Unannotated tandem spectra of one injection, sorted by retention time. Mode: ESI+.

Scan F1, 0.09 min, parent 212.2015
123.1127:10.7
124.9436:8.6
141.0459:8.3
152.1735:37.4
153.1589:100.0
154.2026:28.0
195.1168:5.7

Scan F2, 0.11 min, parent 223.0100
127.0764:4.8
144.9979:4.5
148.9680:6.3
153.0848:7.9
161.1609:6.9
163.0973:13.8
164.9395:7.3
177.1123:8.7
179.1384:5.3
180.0971:6.4
181.0592:20.9
181.8986:4.2
196.9876:8.0
205.1014:100.0
207.0001:5.6

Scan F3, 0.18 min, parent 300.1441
91.1267:5.4
101.0931:12.3
139.1279:15.3
160.0764:6.1
199.2046:18.6
202.0879:5.5
212.1689:7.9
215.0764:20.9
217.9605:8.2
237.1458:6.3
239.2663:10.7
240.2605:22.9
241.1036:46.7
242.2235:12.8
257.9333:14.4
259.1777:9.1
273.1318:7.1
276.9382:9.4
282.1476:27.9
283.2127:100.0

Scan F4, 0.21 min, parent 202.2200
142.1558:100.0
142.9057:36.2
150.0596:17.7
160.1051:45.2
161.1177:41.5
170.9979:8.2
185.1868:76.5

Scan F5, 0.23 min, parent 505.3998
266.0977:15.3
268.9997:29.2
305.3278:22.9
369.1103:27.9
377.8525:36.1
388.2204:16.8
391.0887:16.6
393.3784:16.2
399.1163:15.0
409.0253:25.7
416.8825:24.3
419.8961:73.0
420.8414:17.8
428.2891:23.0
444.9387:59.8
446.6935:100.0
447.8061:61.6
454.4897:19.9
461.1065:66.6
461.8561:61.2
464.8246:21.6
468.0824:21.6
474.2854:20.3
478.9336:21.8
482.2279:31.7
487.2173:42.7
488.1734:37.0
497.0969:22.0

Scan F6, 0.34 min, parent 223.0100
108.1267:5.3
138.0866:4.4
139.0464:4.3
147.1942:5.9
163.1003:6.4
165.0668:16.9
205.1523:100.0
207.0189:17.5

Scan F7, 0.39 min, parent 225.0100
97.1095:100.0
104.9213:32.6
123.1544:61.6
140.0854:39.1
149.0977:33.6
166.9502:99.2
168.0865:86.1
188.8110:38.1

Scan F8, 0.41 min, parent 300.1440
165.0447:7.0
237.2441:11.8
241.1034:8.0
241.9070:5.4
259.1805:7.3
264.1056:8.5
265.1943:9.1
276.8711:4.5
282.1830:40.5
283.2024:100.0

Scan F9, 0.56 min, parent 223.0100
79.1018:6.6
107.0916:8.1
122.1485:16.6
123.1019:17.6
150.0029:16.1
155.1579:19.1
163.1134:20.2
165.0466:57.1
177.0196:29.3
181.1937:11.0
182.1262:10.7
195.0428:47.0
205.1749:100.0

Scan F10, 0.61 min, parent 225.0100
82.0390:7.6
109.1298:19.3
126.1192:7.4
141.1421:17.9
167.0656:16.1
189.0929:5.3
207.2292:100.0

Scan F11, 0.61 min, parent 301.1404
128.9534:4.6
204.9398:2.1
218.8645:2.6
226.2880:1.2
240.2323:1.8
301.1434:100.0

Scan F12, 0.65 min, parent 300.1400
123.1311:5.5
128.9191:4.3
199.0183:6.2
218.0125:6.1
240.3022:4.8
241.0594:13.5
243.2586:13.4
255.9203:8.1
256.8647:9.9
258.9699:4.9
265.1177:13.4
281.2768:5.3
282.1410:54.4
283.1693:100.0

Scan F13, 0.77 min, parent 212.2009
57.0641:6.5
97.0531:11.7
114.0147:13.0
122.9678:30.7
126.1633:21.4
142.0234:16.3
149.8965:7.0
153.1399:100.0
154.1244:26.3
166.0108:5.3
168.1841:29.5
169.9615:9.5
194.2017:31.7
195.1573:29.0

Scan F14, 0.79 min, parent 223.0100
67.0441:9.6
108.0072:8.3
117.1132:10.9
135.1178:6.2
139.0854:18.6
149.1861:13.1
161.1234:14.0
164.1727:7.1
165.0684:64.6
166.0988:9.8
170.8546:10.4
187.1707:14.7
195.1943:21.6
205.2254:100.0
207.2011:15.0

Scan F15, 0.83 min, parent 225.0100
83.0926:5.5
110.1046:7.4
119.0754:12.3
133.1502:8.0
137.0219:16.5
154.1335:8.7
165.1564:31.1
167.1657:24.3
181.0503:10.1
199.0119:5.7
206.1063:7.1
207.2621:100.0

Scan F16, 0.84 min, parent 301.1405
124.0810:0.9
128.9537:3.2
131.9185:1.0
190.1084:1.2
190.8398:1.4
204.9389:2.0
218.8641:2.8
223.0611:0.9
240.2329:2.8
301.1432:100.0

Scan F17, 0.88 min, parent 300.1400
171.0661:10.0
178.0692:6.1
184.9243:8.8
215.0225:9.0
219.1316:9.5
240.0196:4.7
243.1714:4.4
258.7978:18.4
260.0507:6.6
268.2877:13.9
272.2713:8.3
282.2097:56.8
283.1596:100.0

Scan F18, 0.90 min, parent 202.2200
100.0007:5.4
102.1311:6.7
142.1690:53.0
160.0802:4.7
161.0114:7.9
162.0091:4.7
184.2376:100.0
185.2154:17.9

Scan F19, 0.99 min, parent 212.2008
125.1034:10.1
126.1331:21.7
150.1330:9.5
154.1630:82.3
184.1366:21.8
194.1066:100.0

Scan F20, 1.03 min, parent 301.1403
106.8525:1.3
111.1166:0.9
113.0142:1.0
121.9091:1.1
128.1553:1.0
128.9533:4.4
184.8887:1.3
190.1484:1.1
204.9409:2.5
218.8622:1.8
240.2310:1.4
246.8880:1.3
301.1429:100.0

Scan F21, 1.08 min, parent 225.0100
121.9824:6.7
138.1191:11.4
144.9206:4.3
148.8705:6.5
151.0840:9.1
164.9371:4.7
166.9752:57.2
179.1474:6.7
183.2056:6.9
197.2372:5.9
207.1055:100.0

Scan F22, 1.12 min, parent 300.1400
157.0608:4.1
198.9454:6.8
200.1642:5.2
239.0972:9.8
240.0735:8.1
240.9779:15.5
247.2670:7.0
256.1631:4.9
259.0816:6.5
264.0827:4.1
266.2449:4.6
274.1569:4.4
282.1816:49.0
283.2381:100.0
300.1368:14.9

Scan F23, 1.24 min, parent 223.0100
95.0914:5.4
107.0858:10.2
122.0695:4.1
123.1325:9.6
126.1301:8.7
139.1211:4.8
153.1771:17.5
158.1482:9.6
163.0284:5.9
165.1144:66.1
166.1787:12.1
167.0987:8.6
181.1506:11.7
187.2365:21.8
197.0153:7.7
205.2090:100.0
207.1889:24.2

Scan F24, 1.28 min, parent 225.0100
105.0438:4.1
126.0745:9.0
138.1264:8.8
148.8601:13.3
153.1889:10.5
166.1830:4.7
167.1175:26.4
179.1846:7.8
183.0672:7.8
184.2004:6.5
189.2341:6.7
197.0568:14.6
207.1215:100.0
208.1902:4.5

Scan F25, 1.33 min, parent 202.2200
76.1064:9.8
86.1147:5.6
120.0904:12.0
142.1555:63.6
156.2005:9.0
175.0943:10.5
185.1548:100.0

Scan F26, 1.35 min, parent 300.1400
106.1127:7.3
122.0741:7.8
140.1231:4.5
167.1116:6.7
215.2627:4.6
240.2905:25.0
265.1849:8.8
272.1885:5.1
282.1655:36.3
283.1857:100.0

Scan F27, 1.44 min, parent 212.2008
135.1448:19.2
141.1859:42.9
154.1637:100.0
156.0981:15.6
177.0338:21.3
178.0910:22.6
180.2174:35.9
195.2485:36.1

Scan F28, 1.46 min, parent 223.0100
109.0683:27.1
133.1759:5.3
137.0007:11.8
149.1103:15.4
160.9917:15.7
163.1515:19.7
164.9214:50.1
166.1917:10.1
177.1561:27.8
181.1760:5.7
195.1772:5.5
199.0171:5.5
204.0397:17.6
205.1393:100.0

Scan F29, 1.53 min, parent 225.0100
97.1193:10.7
127.1078:5.5
153.1024:11.9
165.1003:37.3
166.1055:6.4
167.0560:57.9
179.1987:21.8
181.0068:7.8
183.1861:12.3
189.2266:17.0
195.1834:22.2
197.1425:10.6
207.2529:100.0

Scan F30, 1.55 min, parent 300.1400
131.1762:6.8
149.1247:12.2
177.1758:6.0
198.9998:4.5
215.0453:19.8
224.2625:4.5
229.2579:15.2
241.1252:7.6
242.1026:19.9
256.1927:18.1
258.3179:11.3
258.9414:9.7
264.2547:5.2
282.1665:38.8
283.2480:100.0

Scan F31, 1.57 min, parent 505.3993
145.1118:6.2
168.1383:9.2
176.0147:9.8
319.1811:9.5
350.1337:8.4
355.3279:6.8
363.4490:10.3
371.1793:9.8
407.4241:8.9
409.1072:14.6
415.0272:12.9
417.2355:14.6
419.8737:10.5
421.0854:39.6
423.0036:17.8
435.1883:10.6
445.0476:59.2
445.9404:7.4
447.1750:100.0
448.0972:9.7
460.9464:67.1
463.3813:15.0
464.8283:6.8
469.3356:20.2
478.1581:12.3
487.3200:70.8
488.1683:10.8
489.1664:6.7

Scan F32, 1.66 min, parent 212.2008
123.9481:7.7
140.1183:41.0
141.1088:64.5
153.1941:100.0
156.0965:5.5
166.2081:13.6
194.1377:48.9
195.1623:16.2

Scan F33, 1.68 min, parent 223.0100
89.0765:6.7
123.1069:12.5
124.1302:15.0
137.1308:5.3
137.9150:16.0
144.9905:5.7
163.1711:7.9
165.1274:50.1
177.1972:13.1
179.1385:6.0
195.0196:4.5
196.9187:28.8
205.1230:100.0
207.1611:6.8
209.0761:10.9

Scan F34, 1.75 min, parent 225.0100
99.0262:11.1
123.0247:6.5
129.1086:5.2
135.0715:6.7
138.8386:5.2
146.0697:15.3
164.1935:11.1
165.2119:17.0
166.1722:6.4
166.9610:25.4
189.2039:30.2
192.0789:18.2
207.2227:100.0

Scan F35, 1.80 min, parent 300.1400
173.0957:8.9
186.1080:5.8
187.1039:5.6
215.2043:5.2
225.1415:6.7
241.2303:19.9
242.0872:23.2
242.9375:8.5
257.8859:8.0
259.0235:23.3
262.2397:4.6
263.8356:7.6
265.0815:4.2
268.2796:6.2
272.2236:11.8
276.9291:9.2
282.0835:74.6
283.2252:100.0

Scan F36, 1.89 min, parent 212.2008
112.0982:18.3
121.1168:10.3
123.0831:23.1
151.0866:14.9
152.1480:88.8
168.1642:17.5
169.1791:17.9
170.1421:54.4
194.2435:100.0
195.2045:35.0

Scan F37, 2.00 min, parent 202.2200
142.1702:57.7
158.5647:4.3
161.1157:13.8
184.2809:100.0
185.3210:23.4

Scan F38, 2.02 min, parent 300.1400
205.1939:5.1
221.1862:5.6
241.0511:22.2
242.1667:8.4
243.1939:6.7
258.9658:10.0
265.1629:6.7
282.1477:54.6
283.2195:100.0

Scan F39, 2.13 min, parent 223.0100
108.1337:5.3
110.0906:5.0
137.1221:9.0
139.1600:23.0
161.1715:8.2
163.1339:16.1
165.0252:31.8
177.1631:9.6
195.0908:4.5
205.1516:100.0
206.1961:18.6
207.1472:12.9
209.0041:5.0

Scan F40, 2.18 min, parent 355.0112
103.1224:5.5
199.0187:6.8
207.2629:8.1
225.1156:9.0
226.1465:6.0
229.1744:44.7
255.2992:4.6
256.0510:7.9
267.0463:12.6
271.2612:13.7
272.9149:5.4
274.9476:18.4
277.2578:8.7
281.2899:31.0
284.9665:4.3
293.1491:8.4
294.9674:56.7
296.2602:19.5
297.1512:36.7
298.3140:6.7
309.2198:29.0
311.1866:32.4
313.2347:4.5
324.9135:7.0
327.3974:13.3
337.0954:100.0
339.0862:6.8

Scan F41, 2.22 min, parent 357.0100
105.9599:1.3
157.0282:1.5
247.0926:11.9
267.0131:2.8
286.8496:1.8
296.9860:15.6
297.9883:2.5
311.0033:14.8
319.2473:1.7
339.0335:1.7
357.0079:100.0

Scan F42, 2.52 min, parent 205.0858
146.0599:18.1
160.0599:21.7
162.1258:7.9
164.9205:35.3
176.0669:7.2
188.0704:100.0
205.0854:41.4

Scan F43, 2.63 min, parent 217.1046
95.1248:11.5
111.0577:11.2
116.9249:20.0
125.0886:19.4
133.1634:6.7
155.1587:55.2
157.1402:11.6
158.1581:100.0
172.0916:14.5
175.0448:26.4
176.1289:30.6
200.2279:16.9

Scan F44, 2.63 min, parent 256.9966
109.9408:0.8
123.9438:1.0
124.9517:17.2
138.9676:0.7
143.1432:0.8
164.0083:8.3
193.0349:3.3
256.9968:100.0

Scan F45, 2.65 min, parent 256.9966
110.1150:7.0
117.0899:6.8
133.0343:10.7
138.1185:4.8
140.1724:13.5
143.1095:37.4
143.9003:4.0
151.1235:14.3
159.0837:38.2
163.9293:15.8
172.2124:4.2
175.1056:20.8
183.1567:4.9
189.2004:10.2
193.0749:11.2
197.0634:16.1
198.2354:20.8
211.2223:13.9
213.1911:8.9
221.1919:7.9
224.1128:4.8
229.2477:16.1
238.2352:100.0
239.1968:63.9
243.0302:6.9

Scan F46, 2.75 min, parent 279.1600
109.9406:8.2
110.9486:26.2
123.9439:64.9
128.9535:5.3
137.9596:13.4
146.9337:86.7
147.9412:5.8
149.0233:37.6
152.0707:15.4
163.0127:8.6
164.0207:4.4
178.0242:18.9
247.0148:100.0
262.1799:4.6

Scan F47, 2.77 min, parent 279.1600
149.0422:27.7
152.1721:4.2
205.1056:100.0
247.0666:58.1
261.2214:5.4

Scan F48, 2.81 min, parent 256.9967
117.1212:4.6
131.1190:8.8
141.0729:8.0
151.0262:5.5
156.1909:4.1
159.0994:100.0
165.0621:5.3
171.1071:4.4
198.1899:4.8
211.2398:13.1
215.2293:6.6
225.0975:4.1
229.2189:4.4
238.2939:53.7
239.2189:38.5
240.1148:7.8

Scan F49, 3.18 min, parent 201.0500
137.1640:13.0
141.1630:20.1
143.0958:4.3
159.9919:100.0
165.2065:7.8
178.0262:14.1

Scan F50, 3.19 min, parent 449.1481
93.9514:6.4
115.1457:4.7
128.9533:51.9
203.0922:5.8
236.2551:8.2
260.9904:11.0
311.7904:7.3
337.0234:42.3
393.0855:100.0
449.1421:14.9

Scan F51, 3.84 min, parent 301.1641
101.1020:5.3
167.1114:10.2
187.2074:8.2
187.8270:9.4
213.1936:6.1
230.2140:4.8
239.2473:7.1
240.2694:24.9
241.0532:45.5
242.0747:11.6
242.9421:5.8
245.3095:10.7
247.0762:7.4
255.2542:37.8
257.3169:9.0
259.7422:7.8
261.0043:4.5
265.0156:7.6
269.0048:10.0
283.2299:72.7
284.3225:100.0

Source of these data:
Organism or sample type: Homo sapiens
Mass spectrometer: LTQ Velos ETD
Method: LC-MS/MS lipidomics positive mode
Clinical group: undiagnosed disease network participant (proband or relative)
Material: blood plasma
Project: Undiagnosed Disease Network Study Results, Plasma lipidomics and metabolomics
